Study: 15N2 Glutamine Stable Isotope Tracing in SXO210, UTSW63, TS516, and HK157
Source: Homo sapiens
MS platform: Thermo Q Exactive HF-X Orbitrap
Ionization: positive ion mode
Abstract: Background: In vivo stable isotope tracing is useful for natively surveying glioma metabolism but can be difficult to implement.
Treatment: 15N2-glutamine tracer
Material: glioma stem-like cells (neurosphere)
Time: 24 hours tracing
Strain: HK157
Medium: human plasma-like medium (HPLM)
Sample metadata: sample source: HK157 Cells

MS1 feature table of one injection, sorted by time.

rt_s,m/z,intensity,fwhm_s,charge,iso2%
575,132.076,2.3e5,5,-,-
575,136.061,1.8e5,13,-,-
575,589.041,7.5e4,9,-,-
575,407.001,5.6e4,13,-,-
575,612.020,4.9e4,11,-,-
575,442.963,3.7e4,9,-,-
575,422.034,3.2e4,9,-,-
575,585.084,2.9e4,9,-,-
575,209.012,2.9e4,62,-,-
575,85.041,2.3e4,25,-,-
575,151.096,2.2e4,25,-,-
576,405.007,2.9e5,9,-,-
576,97.028,1.7e5,11,-,-
576,427.986,8.0e4,11,-,-
576,590.038,6.1e4,11,1,-
576,443.960,3.3e4,9,-,-
576,584.086,3.2e4,11,-,-
576,423.031,2.7e4,7,-,-
576,634.003,2.3e4,9,-,-
578,611.023,6.0e4,13,-,-
578,627.993,5.0e4,7,1,-
578,364.063,4.7e4,9,-,-
578,224.836,3.9e4,15,-,-
578,648.979,3.7e4,9,-,-
578,649.977,3.6e4,9,-,-
578,633.004,3.3e4,9,-,-
578,428.983,3.1e4,8,-,-
578,606.013,2.5e4,7,-,-
579,353.025,1.4e5,89,-,-
579,426.989,1.1e5,11,-,-
579,195.122,3.2e4,33,-,-
579,538.081,2.6e4,8,-,-
579,128.081,2.1e4,36,-,-
580,149.059,2.2e4,9,-,-
581,118.089,2.7e4,13,-,-
581,341.017,2.2e4,54,-,-
581,158.012,2.2e4,36,-,-
582,278.902,4.2e4,61,-,-
582,161.977,2.4e4,51,-,-
583,118.063,2.3e4,18,-,-
583,412.888,2.2e4,12,-,-
585,118.088,2.9e4,6,-,-
585,518.898,2.8e4,11,-,-
585,234.909,2.4e4,15,-,-
586,390.981,3.7e4,48,-,-
586,277.102,3.6e4,8,-,-
586,294.876,3.5e4,22,-,-
586,72.081,2.6e4,39,-,-
587,337.886,2.7e4,66,-,-
587,224.908,2.6e4,28,-,-
587,396.914,2.4e4,29,-,-
587,334.959,2.4e4,15,-,-
587,101.059,2.1e4,9,-,-
589,140.002,4.8e4,11,-,-
589,382.875,4.2e4,60,-,-
589,319.876,2.4e4,24,-,-
589,336.846,2.1e4,42,-,-
589,354.029,2.1e4,12,-,-
590,134.117,3.3e4,15,-,-
592,91.054,2.0e5,16,-,-
592,96.922,1.2e5,67,-,-
592,260.906,5.2e4,41,-,-
592,244.932,5.1e4,53,-,-
592,96.927,2.3e4,42,-,-
592,162.112,2.3e4,12,-,-
592,132.084,2.1e4,39,-,-
592,340.881,2.0e4,12,-,-
593,85.028,2.2e4,26,-,-
594,420.831,2.2e4,25,-,-
594,118.089,2.0e4,8,-,-
595,398.849,5.6e4,21,-,-
595,252.048,4.6e4,20,-,-
595,365.206,2.5e4,41,-,-
595,311.944,2.4e4,41,-,-
596,136.061,1.4e5,14,-,-
596,340.080,7.1e4,8,-,-
596,532.974,5.0e4,15,-,-
596,362.061,3.4e4,6,-,-
596,227.063,3.2e4,16,-,-
596,89.034,2.5e4,27,-,-
596,118.083,2.4e4,12,-,-
598,635.138,1.6e5,12,1,15
598,301.042,7.1e4,13,-,-
598,199.038,6.5e4,28,-,-
598,657.120,6.2e4,12,-,-
598,546.954,5.6e4,13,-,-
598,511.989,4.1e4,15,-,-
598,122.074,2.6e4,16,-,-
598,221.016,2.3e4,33,-,-
598,174.895,2.3e4,21,-,-
598,235.080,2.2e4,43,-,-
598,158.081,2.2e4,60,-,-
598,406.850,2.1e4,11,-,-
599,651.113,7.3e4,8,1,-
599,224.838,5.7e4,18,-,-
599,403.130,4.8e4,8,-,-
599,589.920,4.5e4,13,-,-
599,586.974,4.3e4,12,1,-
599,695.076,3.6e4,11,-,-
599,567.967,3.3e4,13,-,-
599,548.949,2.9e4,9,-,-
599,633.956,2.8e4,8,-,-
599,484.115,2.8e4,9,-,-
599,570.931,2.6e4,8,-,-
599,611.974,2.5e4,14,-,-
600,529.983,3.2e5,14,1,26
600,529.970,3.1e5,13,-,-
600,545.957,1.2e5,15,-,-
600,530.967,1.2e5,15,-,-
600,147.076,6.5e4,11,-,-
600,744.079,4.9e4,12,-,-
600,149.070,4.7e4,9,-,-
600,293.097,4.7e4,7,-,-
600,570.997,4.6e4,11,-,-
600,158.012,3.4e4,12,-,-
600,673.094,3.3e4,9,-,-
600,307.082,3.2e4,12,-,-
600,148.073,3.1e4,11,-,-
600,571.995,3.0e4,14,-,-
600,671.911,2.7e4,12,-,-
600,178.035,2.6e4,27,-,-
600,80.954,2.4e4,60,-,-
600,309.093,2.3e4,18,-,-
600,595.928,2.2e4,8,-,-
600,141.065,2.1e4,46,-,-
600,717.058,2.1e4,9,-,-
601,510.991,2.0e5,12,-,-
601,531.964,1.3e5,12,-,-
601,248.034,7.4e4,21,-,-
601,346.046,6.5e4,16,-,-
601,567.926,6.3e4,14,1,-
601,573.947,5.1e4,14,1,-
601,547.951,4.4e4,13,-,-
601,589.949,4.1e4,12,-,-
601,568.936,3.9e4,7,-,-
601,679.102,3.6e4,12,-,-
601,213.159,3.5e4,41,-,-
601,589.007,3.3e4,24,-,-
601,331.053,3.2e4,11,-,-
601,573.934,3.2e4,15,-,-
601,569.934,3.2e4,12,-,-
601,611.902,3.1e4,14,-,-
601,85.076,3.0e4,51,-,-
601,465.145,2.9e4,16,-,-
601,268.132,2.6e4,45,-,-
601,114.892,2.6e4,52,-,-
601,611.931,2.5e4,13,-,-
601,118.065,2.4e4,21,-,-
601,672.908,2.3e4,13,-,-
602,136.061,1.7e5,11,-,-
602,551.965,1.2e5,15,1,38
602,551.952,1.1e5,14,1,38
602,567.939,8.1e4,13,-,-
602,140.001,7.7e4,12,-,-
602,532.961,5.6e4,13,1,-
602,198.088,4.3e4,13,-,-
602,175.118,2.9e4,20,-,-
602,193.133,2.5e4,56,-,-
602,658.120,2.1e4,15,-,-
602,89.072,2.1e4,11,-,-
603,200.893,4.1e4,51,-,-
603,195.122,3.2e4,32,-,-
603,419.314,2.6e4,69,-,-
603,158.165,2.6e4,16,-,-
603,554.944,2.5e4,19,-,-
603,139.987,2.2e4,28,-,-
603,105.074,2.2e4,27,-,-
603,89.055,2.1e4,14,-,-
605,589.907,3.3e4,15,-,-
605,340.881,2.7e4,22,-,-
605,303.902,2.6e4,58,-,-
606,176.875,5.6e4,24,-,-
606,375.007,5.3e4,55,-,-
606,238.037,3.4e4,7,-,-
607,140.985,1.1e5,36,-,-
607,156.980,2.3e4,62,-,-
607,118.110,2.1e4,68,-,-
608,149.044,2.5e4,25,-,-
609,203.052,5.0e4,62,-,-
610,322.909,6.5e4,51,-,-
612,200.058,4.3e4,35,-,-
612,219.026,2.5e4,19,-,-
613,184.919,4.8e4,51,-,-
613,250.891,4.0e4,15,-,-
613,136.096,3.8e4,30,-,-
613,400.886,3.4e4,25,-,-
613,321.912,2.2e4,42,-,-
613,319.876,2.2e4,22,-,-
613,336.846,2.2e4,18,-,-
614,374.902,7.5e4,38,-,-
614,172.975,4.5e4,24,-,-
614,168.945,3.5e4,28,-,-
614,214.959,2.5e4,6,-,-
614,122.087,2.4e4,19,-,-
614,234.909,2.3e4,11,-,-
614,409.951,2.3e4,14,-,-
614,558.787,2.1e4,13,-,-
615,94.929,1.8e5,69,-,-
615,304.898,9.3e4,65,-,-
615,122.071,4.6e4,20,-,-
